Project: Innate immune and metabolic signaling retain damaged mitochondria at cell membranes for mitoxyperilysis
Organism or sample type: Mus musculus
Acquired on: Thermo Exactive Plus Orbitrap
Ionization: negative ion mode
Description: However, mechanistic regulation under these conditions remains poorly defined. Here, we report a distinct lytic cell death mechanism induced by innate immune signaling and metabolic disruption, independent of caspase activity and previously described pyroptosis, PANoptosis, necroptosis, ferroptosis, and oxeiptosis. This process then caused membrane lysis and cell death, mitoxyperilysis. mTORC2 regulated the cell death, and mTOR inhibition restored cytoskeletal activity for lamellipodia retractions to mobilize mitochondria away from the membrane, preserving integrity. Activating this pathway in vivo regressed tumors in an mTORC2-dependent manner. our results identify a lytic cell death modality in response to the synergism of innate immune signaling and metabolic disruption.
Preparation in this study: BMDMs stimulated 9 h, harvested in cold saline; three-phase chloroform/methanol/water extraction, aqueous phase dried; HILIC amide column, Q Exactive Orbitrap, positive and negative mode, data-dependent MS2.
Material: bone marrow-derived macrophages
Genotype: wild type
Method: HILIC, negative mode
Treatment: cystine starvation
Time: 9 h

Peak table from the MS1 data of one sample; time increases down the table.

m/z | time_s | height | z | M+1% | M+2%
215.1037 | 749 | 6.0e4 | - | - | -
520.2675 | 749 | 6.0e4 | - | - | -
96.9601 | 749 | 5.4e4 | - | - | -
293.0330 | 749 | 5.1e4 | - | - | -
455.2508 | 749 | 5.0e4 | - | - | -
449.2039 | 751 | 2.7e5 | 1 | 23 | -
623.3224 | 751 | 8.9e4 | - | - | -
300.1562 | 751 | 6.9e4 | - | - | -
485.1804 | 751 | 5.6e4 | - | - | -
643.2902 | 753 | 1.6e5 | 1 | 32 | -
291.1017 | 753 | 1.4e5 | - | - | -
645.3060 | 753 | 1.3e5 | - | - | -
164.0577 | 753 | 4.8e4 | - | - | -
510.3195 | 753 | 4.4e4 | - | - | -
152.0232 | 756 | 5.5e5 | 1 | 4 | -
137.0356 | 756 | 1.5e5 | - | - | -
350.1510 | 756 | 1.5e5 | 1 | 23 | -
194.0458 | 756 | 9.7e4 | - | - | -
392.1648 | 756 | 9.7e4 | - | - | -
148.9911 | 756 | 8.3e4 | - | - | -
108.0203 | 756 | 8.2e4 | - | - | -
187.0028 | 756 | 7.0e4 | - | - | -
111.0088 | 756 | 5.5e4 | - | - | -
376.2241 | 756 | 5.3e4 | - | - | -
218.0722 | 756 | 5.2e4 | - | - | -
252.0875 | 756 | 5.0e4 | - | - | -
836.3911 | 756 | 4.7e4 | - | - | -
258.0550 | 758 | 1.3e5 | - | - | -
416.1284 | 758 | 1.1e5 | - | - | -
494.2517 | 758 | 8.8e4 | 1 | 24 | -
607.2888 | 758 | 6.3e4 | - | - | -
65.9978 | 758 | 4.4e4 | - | - | -
279.1017 | 761 | 1.9e5 | 1 | 15 | -
401.1344 | 761 | 1.8e5 | 1 | 21 | 39
496.2675 | 761 | 1.5e5 | 1 | 27 | -
316.1207 | 761 | 6.8e4 | - | - | -
625.3374 | 761 | 4.6e4 | - | - | -
155.0018 | 761 | 4.5e4 | - | - | -
193.0133 | 763 | 8.2e5 | 1 | 4 | 27
114.0309 | 763 | 8.1e5 | - | - | -
97.0043 | 763 | 5.6e5 | - | - | -
146.0823 | 763 | 5.2e5 | - | - | -
88.0403 | 763 | 3.3e5 | - | - | -
595.2889 | 763 | 1.9e5 | 1 | 29 | -
219.1009 | 763 | 1.4e5 | - | - | -
140.0102 | 763 | 1.2e5 | - | - | -
322.0769 | 763 | 9.9e4 | - | - | -
71.0496 | 763 | 5.4e4 | - | - | -
617.2746 | 763 | 4.1e4 | - | - | -
70.9457 | 766 | 4.9e5 | - | - | -
158.0337 | 766 | 1.8e5 | - | - | -
425.1383 | 766 | 1.3e5 | 1 | 19 | 27
208.9345 | 766 | 1.0e5 | - | - | -
413.1047 | 766 | 9.9e4 | - | - | -
389.1618 | 766 | 7.7e4 | - | - | -
296.0998 | 766 | 7.3e4 | 1 | 27 | -
593.2733 | 766 | 5.6e4 | - | - | -
585.3412 | 768 | 7.7e5 | 1 | 28 | -
465.1809 | 768 | 1.6e5 | 1 | 22 | 30
201.0535 | 768 | 1.3e5 | - | - | -
501.1575 | 768 | 9.4e4 | - | - | -
332.0764 | 768 | 5.2e4 | - | - | -
259.1297 | 770 | 9.8e5 | 1 | 10 | -
316.1666 | 770 | 8.6e5 | 1 | 15 | -
340.2240 | 770 | 1.6e5 | 1 | 18 | -
585.3049 | 770 | 1.3e5 | - | - | -
198.9543 | 770 | 1.1e5 | - | - | -
352.1433 | 770 | 1.0e5 | - | - | -
229.1192 | 770 | 5.8e4 | - | - | -
376.2008 | 770 | 4.9e4 | - | - | -
295.1066 | 770 | 4.6e4 | - | - | -
583.3257 | 773 | 5.5e5 | 1 | 28 | -
290.0878 | 773 | 1.5e5 | - | - | -
569.2735 | 773 | 1.2e5 | - | - | -
431.1968 | 773 | 8.4e4 | - | - | -
241.1192 | 775 | 1.4e5 | 1 | 12 | -
224.0597 | 775 | 5.8e4 | - | - | -
571.2895 | 778 | 6.9e5 | 1 | 24 | -
139.9846 | 778 | 5.1e5 | - | - | -
262.0597 | 778 | 4.5e5 | 1 | 8 | 26
166.8350 | 778 | 3.6e5 | - | - | -
411.1076 | 778 | 3.3e5 | 1 | 19 | -
229.0483 | 778 | 1.2e5 | - | - | -
557.3102 | 780 | 3.5e5 | 1 | 26 | -
344.1827 | 780 | 1.7e5 | 1 | 15 | -
300.1563 | 780 | 1.1e5 | - | - | -
313.1323 | 780 | 5.9e4 | - | - | -
669.4881 | 780 | 4.3e4 | 1 | 51 | 68
164.8394 | 783 | 9.5e5 | - | - | -
451.1655 | 783 | 9.2e4 | 1 | 29 | -
487.2227 | 783 | 4.1e4 | - | - | -
263.1400 | 785 | 1.1e6 | - | - | -
226.9684 | 785 | 1.6e5 | - | - | -
130.0510 | 788 | 9.3e5 | 1 | 4 | -
417.1811 | 788 | 1.2e5 | - | - | -
467.2064 | 788 | 5.9e4 | - | - | -
293.1140 | 790 | 6.3e5 | 1 | 15 | 101
526.1645 | 790 | 1.6e5 | 1 | 25 | -
553.3346 | 790 | 8.5e4 | - | - | -
208.0614 | 790 | 6.5e4 | - | - | -
